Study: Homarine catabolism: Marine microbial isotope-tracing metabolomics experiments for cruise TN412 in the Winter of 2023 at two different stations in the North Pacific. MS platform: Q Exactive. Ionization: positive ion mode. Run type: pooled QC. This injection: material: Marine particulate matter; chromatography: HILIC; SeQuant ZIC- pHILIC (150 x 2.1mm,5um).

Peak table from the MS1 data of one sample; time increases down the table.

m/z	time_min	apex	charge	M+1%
237.016	14.30	2.3e4	-	-
268.894	14.32	8.4e4	-	-
168.946	14.33	1.3e5	-	-
222.965	14.33	2.3e4	-	-
88.113	14.35	5.6e4	-	-
202.922	14.37	2.1e5	-	-
144.928	14.37	1.6e5	-	-
120.973	14.37	4.6e4	-	-
200.983	14.37	2.8e4	-	-
82.014	14.37	2.6e4	-	-
403.135	14.38	6.0e4	1	21
218.896	14.38	2.9e4	-	-
122.097	14.38	2.2e4	-	-
60.058	14.40	3.8e4	-	-
164.128	14.40	3.7e4	-	-
75.056	14.41	1.4e5	-	-
96.081	14.41	6.0e4	-	-
210.930	14.43	2.7e4	-	-
234.918	14.44	1.3e5	-	-
290.035	14.44	3.0e4	-	-
304.937	14.44	2.6e4	-	-
230.917	14.47	5.1e4	-	-
308.886	14.47	2.9e4	-	-
184.889	14.51	3.3e4	-	-
198.001	14.51	2.8e4	-	-
77.039	14.52	3.9e4	-	-
120.024	14.54	3.9e4	-	-
236.897	14.54	2.9e4	-	-
96.958	14.57	1.2e5	-	-
136.950	14.60	6.2e4	-	-
193.002	14.60	3.0e4	-	-
296.918	14.60	2.8e4	-	-
114.119	14.62	5.3e4	-	-
78.956	14.62	3.7e4	-	-
296.927	14.62	3.2e4	-	-
178.903	14.65	2.3e4	-	-
60.058	14.66	2.9e4	-	-
297.960	14.66	2.9e4	-	-
282.030	14.68	5.4e4	-	-
86.061	14.71	1.2e5	-	-
218.949	14.71	3.0e4	-	-
100.025	14.71	2.7e4	-	-
145.980	14.71	2.6e4	-	-
193.942	14.73	3.1e4	-	-
283.019	14.74	2.2e4	-	-
127.970	14.76	6.7e4	-	-
179.956	14.76	3.7e4	-	-
102.014	14.76	2.7e4	-	-
175.144	14.76	2.7e4	-	-
87.092	14.77	1.9e5	-	-
102.092	14.77	1.5e5	-	-
111.092	14.77	8.9e4	-	-
81.045	14.77	5.5e4	-	-
80.949	14.77	4.6e4	-	-
103.087	14.77	4.2e4	-	-
97.077	14.77	3.5e4	-	-
76.076	14.77	3.2e4	-	-
149.978	14.77	2.7e4	-	-
141.114	14.77	2.7e4	-	-
85.077	14.77	2.5e4	-	-
140.082	14.77	2.4e4	-	-
128.082	14.77	2.3e4	-	-
200.968	14.79	3.5e4	-	-
194.988	14.79	2.6e4	-	-
60.058	14.80	3.9e4	-	-
140.972	14.80	2.7e4	-	-
171.960	14.84	3.8e4	-	-
87.978	14.84	3.7e4	-	-
112.087	14.84	2.9e4	-	-
245.928	14.85	2.5e4	-	-
143.040	14.87	9.8e4	-	-
208.935	14.87	5.7e4	-	-
340.082	14.88	2.3e4	-	-
204.913	14.95	1.0e5	-	-
180.895	14.95	5.5e4	-	-
240.957	14.95	5.1e4	-	-
354.027	14.95	3.9e4	-	-
186.953	14.95	3.4e4	-	-
238.889	14.95	3.2e4	-	-
224.979	14.95	2.3e4	-	-
284.870	14.96	6.5e4	-	-
382.837	14.96	6.1e4	-	-
199.930	14.96	3.7e4	-	-
183.965	14.96	3.0e4	-	-
144.934	14.96	2.2e4	-	-
257.933	14.98	1.1e5	-	-
240.906	14.98	6.4e4	-	-
158.913	14.98	3.4e4	-	-
100.076	14.99	1.4e5	-	-
212.074	14.99	1.2e5	-	-
112.062	14.99	9.7e4	-	-
482.966	14.99	7.3e4	-	-
712.954	14.99	5.8e4	-	-
178.986	14.99	3.5e4	-	-
97.040	14.99	3.5e4	-	-
96.056	14.99	3.4e4	-	-
115.965	14.99	2.7e4	-	-
89.060	14.99	2.6e4	-	-
164.971	14.99	2.5e4	-	-
207.018	14.99	2.3e4	-	-
112.051	14.99	2.3e4	-	-
597.960	15.01	6.2e4	-	-
220.916	15.01	3.4e4	-	-
84.056	15.01	2.7e4	-	-
652.978	15.01	2.5e4	-	-
97.077	15.01	2.3e4	-	-
122.097	15.01	2.3e4	-	-
77.039	15.02	5.5e4	-	-
136.062	15.02	3.3e4	-	-
215.089	15.04	5.0e4	-	-
880.489	15.07	1.6e5	-	-
93.070	15.07	8.9e4	-	-
70.066	15.07	8.0e4	-	-
536.505	15.07	7.6e4	-	-
462.980	15.07	5.1e4	-	-
481.904	15.07	4.7e4	-	-
596.898	15.07	3.8e4	-	-
178.123	15.07	3.3e4	-	-
123.056	15.07	3.2e4	-	-
153.091	15.07	2.3e4	-	-
232.991	15.08	1.9e5	-	-
116.002	15.08	1.7e5	-	-
881.488	15.08	1.5e5	1	28
577.973	15.08	7.2e4	-	-
765.995	15.08	6.9e4	1	68
823.491	15.08	5.9e4	1	71
596.997	15.08	4.2e4	-	-
711.992	15.08	4.0e4	-	-
195.088	15.08	3.6e4	-	-
711.891	15.08	3.1e4	-	-
881.986	15.08	2.6e4	2	154
692.968	15.08	2.5e4	-	-
535.507	15.10	1.6e5	2	33
708.498	15.10	7.6e4	-	-
231.994	15.10	3.0e4	-	-
67.055	15.10	3.0e4	-	-
169.122	15.10	2.7e4	-	-
60.045	15.11	1.3e5	-	-
249.020	15.11	1.3e5	-	-
134.027	15.11	9.4e4	-	-
345.989	15.11	9.1e4	-	-
690.972	15.11	7.4e4	-	-
364.014	15.11	6.9e4	-	-
651.001	15.11	6.5e4	-	-
232.999	15.11	4.3e4	-	-
593.503	15.11	3.8e4	-	-
142.004	15.11	3.7e4	-	-
97.089	15.11	3.3e4	-	-
229.073	15.11	2.8e4	-	-
111.117	15.11	2.4e4	-	-
151.112	15.11	2.3e4	-	-
465.926	15.11	2.3e4	-	-
116.017	15.11	2.2e4	-	-
60.058	15.13	4.6e4	-	-
107.086	15.13	3.6e4	-	-
149.117	15.13	2.6e4	-	-
82.066	15.13	2.6e4	-	-
537.504	15.13	2.4e4	-	-
142.996	15.13	2.2e4	-	-
135.032	15.14	1.1e5	-	-
292.942	15.14	7.2e4	-	-
709.496	15.14	4.1e4	-	-
137.063	15.14	2.3e4	-	-
134.033	15.14	2.3e4	-	-
134.025	15.16	9.4e4	-	-
767.492	15.16	7.0e4	-	-
366.910	15.16	6.9e4	-	-
102.128	15.16	3.4e4	-	-
651.999	15.16	3.3e4	-	-
186.185	15.16	2.2e4	-	-
710.995	15.17	4.0e4	-	-
85.077	15.19	2.2e4	-	-
120.056	15.20	2.2e4	-	-
177.948	15.22	2.4e4	-	-
179.010	15.22	2.3e4	-	-
213.094	15.22	2.2e4	-	-
241.004	15.24	6.4e4	-	-
77.039	15.28	5.7e4	-	-
111.117	15.30	2.2e4	-	-
119.069	15.31	1.6e5	-	-
251.985	15.31	7.0e4	-	-
160.023	15.31	4.2e4	-	-
223.977	15.33	2.1e5	-	-
219.048	15.33	4.2e4	-	-
355.935	15.33	2.3e4	-	-
278.891	15.34	2.4e4	-	-
84.064	15.36	2.2e4	-	-
256.264	15.38	1.5e5	1	24
172.153	15.38	2.2e4	-	-
343.296	15.39	2.5e4	-	-
248.170	15.41	2.6e4	-	-
115.123	15.46	6.1e4	-	-
652.978	15.46	4.3e4	-	-
184.181	15.46	2.3e4	-	-
767.971	15.47	3.9e4	1	77
825.469	15.47	3.7e4	-	-
710.475	15.47	3.5e4	1	73
141.984	15.47	2.7e4	-	-
595.481	15.49	3.1e4	1	56
105.045	15.49	3.0e4	-	-
220.916	15.50	4.5e4	-	-
653.977	15.50	2.4e4	-	-
139.988	15.52	7.0e4	-	-
482.966	15.54	7.0e4	-	-
712.954	15.54	6.8e4	1	26
827.947	15.54	4.7e4	1	37
826.469	15.54	2.9e4	-	-
256.166	15.54	2.2e4	-	-
86.097	15.55	7.0e4	-	-
717.909	15.55	4.2e4	-	-
156.991	15.55	3.1e4	-	-
115.965	15.55	2.9e4	-	-
597.960	15.57	7.6e4	-	-
235.951	15.57	6.3e4	-	-
383.218	15.57	2.4e4	-	-
832.903	15.57	2.3e4	-	-
179.010	15.60	2.5e4	-	-
252.977	15.62	1.7e5	-	-
60.058	15.62	3.9e4	-	-
492.324	15.62	2.9e4	-	-
215.164	15.62	2.3e4	-	-
367.971	15.63	7.6e4	-	-
372.927	15.63	5.2e4	-	-
450.889	15.63	5.0e4	-	-
368.098	15.63	4.1e4	-	-
602.915	15.63	4.1e4	-	-
193.002	15.63	3.8e4	-	-
112.051	15.63	3.0e4	-	-
601.853	15.63	2.9e4	-	-
716.847	15.63	2.3e4	-	-
455.844	15.65	4.0e4	-	-
606.808	15.65	3.6e4	-	-
120.957	15.65	2.8e4	-	-
470.882	15.65	2.3e4	-	-
487.921	15.68	4.4e4	-	-
97.065	15.68	2.2e4	-	-
297.050	15.69	4.7e4	-	-
324.077	15.69	3.9e4	-	-
89.035	15.69	2.7e4	-	-
382.837	15.71	1.7e5	-	-
257.933	15.71	1.5e5	-	-
141.114	15.71	1.4e5	-	-
90.092	15.71	1.2e5	-	-
111.092	15.71	1.2e5	-	-
183.965	15.71	9.5e4	-	-
292.015	15.71	9.3e4	-	-
101.072	15.71	8.5e4	-	-
97.077	15.71	8.2e4	-	-
69.045	15.71	7.9e4	-	-
502.787	15.71	6.6e4	-	-
117.103	15.71	6.3e4	-	-
103.087	15.71	6.1e4	-	-
117.066	15.71	6.1e4	-	-
64.017	15.71	6.1e4	-	-
168.069	15.71	5.3e4	-	-
85.077	15.71	5.2e4	-	-
89.072	15.71	5.0e4	-	-
377.882	15.71	4.7e4	-	-
76.076	15.71	4.5e4	-	-
492.876	15.71	4.2e4	-	-
127.087	15.71	3.8e4	-	-
607.870	15.71	3.3e4	-	-
126.066	15.71	3.2e4	-	-
102.067	15.71	3.0e4	-	-
100.040	15.71	2.9e4	-	-
99.092	15.71	2.9e4	-	-
113.071	15.71	2.8e4	-	-
114.067	15.71	2.6e4	-	-
384.833	15.71	2.5e4	-	-
125.108	15.71	2.2e4	-	-
93.041	15.72	2.3e4	-	-
120.056	15.74	2.2e4	-	-
240.906	15.75	7.8e4	-	-
60.058	15.75	3.8e4	-	-
473.958	15.75	3.7e4	-	-
111.067	15.75	3.3e4	-	-
371.865	15.77	3.5e4	-	-
285.964	15.79	2.5e4	-	-
100.076	15.80	1.3e5	-	-
160.097	15.80	2.3e4	-	-
139.018	15.84	2.1e5	-	-
486.859	15.84	3.7e4	-	-
290.269	15.84	2.6e4	-	-
96.081	15.85	4.8e4	-	-
417.847	15.85	3.1e4	-	-
84.064	15.85	3.0e4	-	-
60.058	15.87	4.0e4	-	-
260.001	15.88	6.2e4	-	-
75.056	15.90	1.7e5	-	-
202.997	15.91	3.5e4	-	-
338.924	15.91	3.1e4	-	-
158.913	15.95	4.2e4	-	-
383.400	15.95	3.5e4	-	-
123.117	15.95	2.4e4	-	-
60.058	15.98	3.4e4	-	-
269.035	16.01	1.4e5	-	-
312.041	16.01	1.0e5	-	-
264.884	16.01	4.0e4	-	-
336.326	16.01	3.1e4	-	-
497.832	16.01	2.6e4	-	-
278.862	16.02	5.9e4	-	-
354.051	16.02	5.6e4	-	-
144.935	16.02	3.7e4	-	-
400.245	16.02	2.8e4	-	-
129.077	16.02	2.6e4	-	-
354.027	16.04	5.3e4	-	-
84.064	16.06	3.8e4	-	-
340.866	16.06	2.2e4	-	-
244.024	16.06	2.2e4	-	-
376.821	16.07	2.4e4	-	-
491.814	16.10	2.9e4	-	-
473.976	16.10	2.5e4	-	-
160.023	16.12	3.8e4	-	-
95.050	16.14	1.7e5	-	-
297.898	16.14	7.1e4	-	-
284.197	16.14	2.9e4	-	-
398.802	16.14	2.6e4	-	-
255.019	16.14	2.3e4	-	-
236.985	16.15	4.2e4	-	-
218.975	16.18	9.4e4	-	-
199.930	16.18	5.1e4	-	-
164.971	16.18	3.1e4	-	-
188.948	16.20	2.2e4	-	-
77.039	16.22	5.1e4	-	-
404.819	16.23	3.6e4	-	-
340.828	16.23	2.4e4	-	-
284.870	16.25	9.8e4	-	-
180.895	16.25	5.1e4	-	-
354.099	16.25	4.2e4	-	-
200.968	16.25	2.9e4	-	-
208.935	16.26	5.2e4	-	-
319.880	16.26	4.5e4	-	-
341.862	16.26	2.6e4	-	-
217.941	16.28	3.3e4	-	-
330.073	16.30	2.6e4	-	-
306.852	16.31	4.0e4	-	-
308.091	16.33	7.9e4	-	-
198.896	16.33	5.0e4	-	-
60.058	16.35	3.2e4	-	-
102.092	16.36	1.6e5	-	-
100.076	16.41	1.3e5	-	-
178.986	16.41	4.4e4	-	-
240.957	16.43	8.4e4	-	-
81.045	16.43	5.3e4	-	-
207.018	16.43	3.7e4	-	-
214.984	16.43	3.0e4	-	-
77.039	16.44	2.8e4	-	-
122.007	16.44	2.3e4	-	-
224.979	16.46	4.4e4	-	-
166.917	16.48	2.4e4	-	-
239.923	16.49	6.9e4	-	-
215.089	16.49	3.5e4	-	-
189.160	16.51	5.1e4	-	-
112.087	16.52	2.4e4	-	-
341.104	16.54	6.4e4	-	-
108.081	16.54	2.5e4	-	-
124.041	16.56	2.2e4	-	-
60.058	16.62	2.5e4	-	-
238.889	16.64	5.7e4	-	-
222.911	16.65	2.4e4	-	-
116.071	16.72	1.4e5	-	-
115.087	16.72	4.3e4	-	-
81.045	16.74	5.1e4	-	-
77.039	16.75	2.7e4	-	-
234.077	16.77	2.1e5	-	-
204.913	16.77	1.1e5	-	-
119.040	16.78	7.0e4	-	-
358.873	16.78	3.1e4	-	-
112.051	16.78	2.3e4	-	-
77.039	16.91	3.1e4	-	-
223.945	16.91	2.9e4	-	-
275.940	16.91	2.6e4	-	-
220.887	16.96	2.4e4	-	-
137.984	17.04	8.9e4	-	-
280.895	17.13	2.9e4	-	-
64.017	17.18	4.0e4	-	-
124.087	17.21	1.2e5	-	-
110.072	17.21	4.7e4	-	-
105.074	17.24	3.1e4	-	-
189.135	17.24	2.3e4	-	-
234.186	17.31	2.8e4	-	-
113.108	17.32	8.7e4	-	-
270.885	17.32	4.0e4	-	-
100.076	17.34	1.3e5	-	-
304.861	17.39	3.3e4	-	-
77.039	17.39	3.0e4	-	-
62.983	17.42	1.6e5	-	-
136.950	17.42	4.0e4	-	-
78.956	17.50	3.7e4	-	-
250.051	17.50	2.4e4	-	-
124.087	17.51	1.0e5	-	-
335.979	17.53	2.8e4	-	-
124.041	17.53	2.5e4	-	-
75.056	17.54	1.9e5	-	-
168.946	17.56	5.9e4	-	-
136.950	17.62	5.6e4	-	-
72.082	17.64	1.8e5	-	-
112.062	17.64	1.2e5	-	-
96.045	17.64	5.0e4	-	-
120.056	17.64	2.8e4	-	-
